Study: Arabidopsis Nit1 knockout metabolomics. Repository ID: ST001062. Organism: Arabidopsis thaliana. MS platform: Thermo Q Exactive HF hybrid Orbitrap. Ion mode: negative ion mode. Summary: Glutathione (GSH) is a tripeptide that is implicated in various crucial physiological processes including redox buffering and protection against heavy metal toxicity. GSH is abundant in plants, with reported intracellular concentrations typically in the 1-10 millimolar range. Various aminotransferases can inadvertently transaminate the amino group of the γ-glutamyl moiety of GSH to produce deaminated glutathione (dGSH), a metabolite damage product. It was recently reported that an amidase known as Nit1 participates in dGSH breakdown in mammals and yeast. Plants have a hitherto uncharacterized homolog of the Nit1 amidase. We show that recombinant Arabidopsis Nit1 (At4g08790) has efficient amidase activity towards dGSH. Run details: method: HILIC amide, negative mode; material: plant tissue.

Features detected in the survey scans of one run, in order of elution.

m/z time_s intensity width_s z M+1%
126.909 73 9.1e5 2 - -
126.900 73 8.9e5 2 - -
318.738 73 7.8e5 2 - -
126.908 73 7.6e5 3 - -
439.694 73 5.1e5 2 - -
379.683 73 4.9e5 2 - -
347.758 73 4.1e5 3 - -
119.906 73 3.6e5 2 - -
163.897 73 3.0e5 2 - -
349.755 73 2.9e5 2 - -
173.925 73 2.6e5 4 - -
126.913 73 2.5e5 2 - -
275.784 73 2.2e5 2 - -
127.003 74 1.6e6 2 1 5
144.922 74 1.1e6 3 - -
116.927 74 7.6e5 3 - -
252.778 74 7.5e5 3 - -
213.963 74 6.0e5 2 - -
187.051 74 5.3e5 2 - -
101.933 74 4.5e5 9 - -
254.775 74 4.0e5 3 - -
289.744 74 3.7e5 3 - -
279.797 74 3.3e5 3 - -
77.792 74 3.1e5 2 - -
623.346 74 3.0e5 2 1 45
137.897 74 2.8e5 3 - -
637.361 74 2.7e5 2 1 44
128.034 74 2.4e6 10 - -
293.070 74 1.3e6 1 - -
167.038 74 1.2e6 1 - -
196.976 74 1.1e6 2 - -
255.822 74 1.1e6 2 - -
257.819 74 1.1e6 2 - -
160.841 74 8.8e5 2 - -
162.838 74 8.4e5 2 - -
315.182 74 7.3e5 2 - -
187.860 74 5.1e5 2 - -
287.747 74 3.8e5 3 - -
224.803 74 3.8e5 2 - -
153.868 74 3.3e5 9 - -
259.816 74 2.9e5 2 - -
169.040 74 2.7e5 3 - -
226.801 74 2.6e5 2 - -
263.016 74 2.4e5 2 - -
164.835 74 2.4e5 2 - -
183.012 74 2.3e5 4 - -
247.810 74 2.1e5 4 - -
101.023 75 2.6e6 3 1 4
197.807 75 1.5e6 2 - -
195.810 75 1.1e6 2 - -
199.805 75 7.4e5 3 - -
171.065 75 4.5e5 2 - -
229.144 75 3.0e5 2 - -
189.857 75 3.0e5 2 - -
509.157 75 2.0e5 2 - -
240.996 75 3.3e5 2 - -
91.002 76 1.9e6 8 - -
215.019 76 1.8e6 2 - -
510.141 76 9.9e5 3 1 30
261.025 76 8.0e5 2 - -
134.894 76 5.5e5 4 - -
187.024 76 4.4e5 2 - -
624.135 76 4.0e5 2 - -
96.008 76 2.1e5 2 - -
693.260 76 1.0e6 2 - -
185.035 76 8.5e5 2 - -
508.995 76 7.2e5 2 1 18
127.039 76 3.9e5 4 - -
115.039 76 3.8e5 2 - -
819.528 76 3.0e5 2 1 57
543.923 76 2.0e5 5 - -
99.008 77 8.5e5 1 - -
198.040 77 4.4e5 2 - -
679.244 77 4.2e5 2 1 48
208.985 77 3.3e6 2 1 7
363.072 77 2.7e6 2 1 18
173.008 77 1.9e6 2 1 5
763.174 77 1.5e6 2 1 36
556.147 77 1.4e6 2 1 28
337.093 77 1.3e6 2 1 16
101.023 77 1.1e6 4 - -
215.129 77 9.6e5 2 - -
111.008 77 9.5e5 2 - -
85.028 77 7.6e5 2 - -
240.000 77 5.2e5 2 - -
347.026 77 4.9e5 1 - -
95.270 77 4.8e5 2 - -
546.118 77 3.9e5 4 1 31
416.193 77 3.7e5 2 - -
300.922 77 2.8e5 2 - -
95.272 77 2.4e5 2 - -
573.137 77 2.4e5 4 1 32
175.024 77 3.0e6 2 - -
791.497 77 2.3e6 2 1 49
236.005 77 2.0e6 2 1 6
334.094 77 1.5e6 2 1 16
229.035 77 1.1e6 2 - -
122.035 77 8.4e5 1 - -
380.099 77 7.9e5 2 1 31
163.039 77 6.4e5 3 1 11
71.013 77 4.3e5 2 - -
190.050 77 3.1e5 2 - -
359.089 78 5.6e5 3 - -
113.023 78 3.6e5 2 - -
781.468 78 2.3e5 2 - -
265.012 78 2.3e5 2 - -
196.976 78 2.1e5 2 - -
169.014 78 2.0e5 2 - -
157.050 78 1.2e6 2 - -
325.079 78 1.0e6 2 - -
395.065 78 5.8e5 2 1 20
586.158 78 4.6e5 2 - -
422.085 78 3.6e5 2 - -
236.096 78 3.4e5 2 - -
189.066 78 2.6e5 2 - -
113.060 78 2.4e5 2 - -
128.982 79 2.2e6 2 1 3
93.033 79 1.5e6 2 - -
134.894 79 4.9e5 3 - -
131.070 79 2.7e5 3 - -
257.819 79 2.5e5 2 - -
309.153 79 2.1e5 3 - -
519.115 79 2.2e6 2 1 26
228.160 79 1.9e6 2 1 16
201.113 79 8.3e5 2 - -
379.068 79 3.1e5 3 1 21
112.984 80 1.8e6 2 - -
225.113 80 1.2e6 2 1 11
144.922 80 1.0e6 6 - -
509.043 80 3.9e5 2 - -
134.864 80 3.2e5 6 - -
449.071 80 2.7e5 2 - -
572.142 80 2.6e5 2 - -
511.073 80 2.2e5 2 - -
363.073 80 2.8e6 2 1 17
524.142 80 1.7e6 2 - -
205.044 80 1.7e6 2 1 11
440.066 80 9.9e5 2 1 18
171.056 80 8.4e5 2 - -
547.111 80 7.0e5 2 - -
95.270 80 5.7e5 2 - -
235.055 80 5.6e5 2 1 14
144.044 80 5.3e5 2 - -
106.772 80 5.1e5 2 - -
121.028 80 4.0e5 2 - -
104.265 80 3.4e5 2 - -
95.272 80 3.1e5 2 - -
106.774 80 2.6e5 2 - -
216.015 80 2.1e5 5 - -
541.925 80 2.0e5 5 - -
370.070 81 2.8e6 2 1 16
397.089 81 2.3e6 2 - -
113.995 81 7.3e5 3 - -
243.054 81 6.7e5 2 - -
142.050 81 4.5e5 3 - -
234.077 81 3.5e5 3 - -
418.054 81 2.6e6 2 - -
285.019 81 2.6e6 2 - -
112.984 81 2.1e6 2 - -
214.145 81 1.2e6 1 - -
173.081 81 1.2e6 2 - -
315.029 81 8.2e5 2 - -
479.146 81 7.7e5 2 - -
159.065 81 6.9e5 2 - -
279.091 81 6.5e5 2 - -
221.028 81 5.5e5 2 - -
639.185 81 3.8e5 2 - -
319.086 81 2.9e5 1 - -
257.030 81 2.5e5 1 - -
235.997 82 2.9e6 2 1 8
72.992 82 1.9e6 2 - -
242.082 82 1.8e6 2 1 19
413.040 82 1.7e6 1 - -
207.012 82 1.7e6 1 - -
145.013 82 8.2e5 2 - -
314.013 82 6.0e5 2 - -
343.078 82 6.0e5 1 - -
415.037 82 5.3e5 1 - -
329.078 82 5.1e5 2 - -
154.998 82 5.1e5 1 - -
203.019 82 2.9e5 1 - -
85.028 82 2.5e5 2 - -
480.115 82 2.9e6 2 - -
99.008 82 2.0e6 2 - -
286.072 82 1.5e6 2 - -
129.018 82 1.4e6 2 - -
216.066 82 1.4e6 2 1 13
505.111 82 1.3e6 1 - -
186.055 82 1.2e6 2 - -
200.071 82 1.1e6 2 1 7
147.048 82 1.1e6 2 - -
365.055 82 1.0e6 2 - -
111.008 82 1.0e6 2 - -
392.074 82 1.0e6 2 1 16
87.007 82 9.5e5 2 - -
139.003 82 8.8e5 2 - -
204.066 82 8.6e5 2 - -
325.079 82 7.6e5 2 - -
389.125 82 6.7e5 1 - -
449.136 82 6.4e5 2 1 46
174.016 82 6.2e5 3 - -
87.522 82 6.1e5 2 - -
142.998 82 6.1e5 2 - -
260.093 82 5.8e5 2 - -
127.003 82 5.7e5 2 - -
142.065 82 5.4e5 2 - -
320.078 82 4.2e5 2 - -
71.013 82 4.2e5 3 - -
418.076 82 4.1e5 2 - -
188.071 82 3.9e5 2 - -
256.062 82 3.0e5 2 - -
141.018 82 3.0e5 2 - -
202.050 82 2.9e5 2 - -
76.020 82 2.8e5 2 - -
174.055 82 2.3e5 2 - -
76.022 82 2.0e5 2 - -
95.024 82 1.0e6 2 - -
146.060 82 8.1e5 2 - -
429.104 82 7.2e5 2 - -
172.097 82 5.0e5 2 - -
383.098 82 4.4e5 2 - -
61.986 82 2.6e5 2 - -
419.136 82 2.5e5 2 - -
281.140 82 2.3e5 2 - -
91.769 82 2.2e5 1 - -
397.089 83 2.4e6 2 1 17
245.030 83 1.9e6 3 1 7
187.860 83 5.4e5 2 - -
189.857 83 3.2e5 3 - -
214.880 83 2.4e5 3 - -
259.046 83 2.2e5 2 - -
451.029 83 2.6e6 2 1 18
403.044 83 2.4e6 2 1 17
128.982 83 1.0e6 5 1 6
132.867 83 7.3e5 6 - -
308.026 83 7.0e5 4 1 13
190.928 83 5.8e5 35 - -
328.992 83 3.0e5 3 - -
281.007 83 2.8e5 5 - -
146.938 84 4.8e5 35 - -
654.169 84 4.0e5 3 1 31
65.686 84 3.5e5 2 - -
112.985 85 5.8e5 5 - -
745.504 85 4.0e5 7 1 44
418.100 85 9.1e5 3 1 21
295.082 85 6.0e5 3 1 16
439.065 85 3.2e5 3 1 19
741.473 86 1.7e6 7 1 42
129.018 86 1.7e6 3 1 6
743.488 86 8.4e5 7 1 42
401.109 86 6.1e5 3 1 19
101.023 86 5.9e5 10 - -
391.081 86 5.8e5 3 1 18
383.074 86 5.5e5 3 1 18
355.104 86 3.3e5 3 1 16
352.086 86 2.4e5 3 1 17
231.015 86 1.3e6 3 1 9
98.024 86 9.1e5 3 - -
203.019 86 6.4e5 3 1 8
356.055 86 3.9e5 3 1 16
366.083 86 3.0e5 3 - -
266.992 86 2.0e5 3 - -
165.022 87 4.1e5 3 1 8
142.998 87 2.9e6 4 1 6
173.008 87 2.5e6 4 1 7
84.950 87 7.8e5 3 - -
99.008 87 6.5e5 4 1 4
101.933 87 3.2e5 3 - -
279.011 87 2.6e5 3 - -
277.123 88 4.9e5 4 1 12
251.992 88 4.7e5 3 1 8
216.015 88 4.2e5 4 1 9
313.100 88 2.7e5 3 - -
340.119 88 2.4e5 4 1 12
205.061 88 2.9e6 3 1 11
239.031 88 9.4e5 4 1 12
219.077 88 4.3e5 3 1 13
302.027 88 2.3e5 4 - -
116.927 89 8.7e5 13 - -
115.920 89 8.3e5 6 - -
398.092 89 5.7e5 4 1 20
255.822 89 4.4e5 13 - -
99.925 89 2.1e5 9 - -
189.066 89 3.3e6 3 1 10
100.932 89 3.2e6 13 - -
128.034 89 2.1e6 9 - -
144.922 89 9.4e5 8 - -
231.932 89 8.6e5 14 - -
117.055 89 6.6e5 1 - -
157.050 89 6.4e5 6 1 9
208.985 89 5.2e5 9 1 8
132.867 89 4.4e5 3 - -
236.005 89 4.1e5 7 - -
257.819 89 3.9e5 12 - -
134.894 89 3.9e5 4 - -
101.933 89 3.8e5 3 - -
434.069 89 2.5e5 3 1 26
187.941 89 2.4e5 14 - -
153.868 89 2.2e5 12 - -
465.045 89 2.0e5 3 1 19
256.989 90 5.5e5 3 1 9
138.055 90 3.0e5 4 1 10
155.034 90 7.4e5 3 1 9
165.018 91 5.9e5 6 1 7
115.003 92 2.1e6 4 - -
178.036 92 1.1e6 3 1 6
205.035 92 7.1e5 18 - -
97.065 92 2.1e5 3 - -
61.987 93 2.6e6 4 - -
137.023 93 2.1e6 3 1 8
144.045 93 1.1e6 3 - -
173.081 93 7.4e5 6 1 9
143.034 93 2.0e5 3 - -
84.950 93 3.1e6 4 - -
191.001 93 1.4e6 3 1 7
173.020 93 6.4e5 4 1 5
145.050 94 2.7e6 3 1 7
128.034 94 2.3e6 3 - -
71.013 94 1.5e6 6 1 3
72.992 95 1.1e6 1 - -
132.867 95 5.1e5 6 - -
197.807 95 1.4e6 10 1 2
305.070 95 2.1e5 6 1 11
128.958 95 2.1e5 7 - -
172.024 96 3.9e5 4 - -
72.992 96 2.1e6 2 1 2
100.003 96 1.3e6 4 1 4
235.021 96 2.5e5 4 - -
255.987 97 2.7e5 4 - -
184.061 98 5.6e5 4 1 9
128.034 98 1.9e6 2 - -
388.045 98 1.5e6 3 1 16
283.982 98 9.7e5 9 1 7
425.103 98 9.0e5 4 1 21
188.897 98 7.3e5 7 - -
340.060 98 6.5e5 3 1 15
186.113 98 4.7e5 22 1 12
463.059 98 4.6e5 4 1 20
190.894 98 4.5e5 7 - -
89.023 98 4.1e5 12 - -
204.871 98 3.1e5 7 - -
256.971 98 3.0e5 14 1 11
99.008 98 2.9e5 7 - -
415.074 98 2.4e5 5 1 21
206.868 98 2.2e5 7 - -
167.931 98 2.1e5 13 - -
169.040 98 2.1e5 5 - -
451.029 98 2.0e5 12 - -
350.088 99 8.2e5 3 1 19
244.062 99 6.0e5 3 1 13
367.079 99 4.1e5 4 - -
304.083 99 3.8e5 3 1 17
169.833 99 3.8e5 3 - -
167.836 99 3.2e5 3 - -
136.862 100 1.6e6 3 - -
71.013 100 8.6e5 2 - -
232.764 100 6.5e5 2 - -
155.873 100 6.5e5 3 - -
98.906 100 6.0e5 3 - -
180.923 100 4.4e5 2 - -
234.761 100 4.1e5 2 - -
230.766 100 3.8e5 2 - -
108.934 100 3.6e5 3 - -
157.871 100 3.6e5 3 - -
182.921 100 2.3e5 2 - -
138.859 100 2.2e5 3 - -
180.852 100 2.2e5 3 - -
103.039 100 2.2e6 2 1 5
123.901 100 3.5e5 3 - -
223.798 100 2.6e5 2 - -
61.987 101 2.6e6 4 - -
159.065 101 1.0e6 3 1 8
127.003 101 6.7e5 23 - -
73.028 101 2.2e5 3 - -
71.013 101 1.0e6 9 - -
368.081 102 1.0e6 3 1 21
196.025 102 4.5e5 3 - -
190.050 102 2.9e5 3 - -
404.058 102 2.1e5 3 1 15
418.055 102 2.0e5 3 1 23
93.045 102 4.5e5 5 1 7
380.099 102 3.9e5 4 1 19
84.950 103 2.3e6 3 - -
404.039 103 1.0e6 4 1 19
171.011 103 4.1e5 8 - -
207.051 103 2.2e5 7 - -
61.987 104 2.9e6 3 - -
128.958 104 2.1e5 6 - -
320.078 104 3.1e6 5 1 16
128.034 104 2.0e6 6 - -
260.057 104 1.6e6 5 1 14
383.074 104 9.6e5 5 1 17
129.018 104 6.3e5 3 - -
116.927 104 5.9e5 16 - -
115.920 104 5.2e5 4 - -
101.023 104 4.9e5 6 - -
202.050 104 4.1e5 5 1 12
184.040 104 2.0e5 4 - -
356.055 105 8.2e5 5 1 17
162.838 105 5.7e5 5 - -
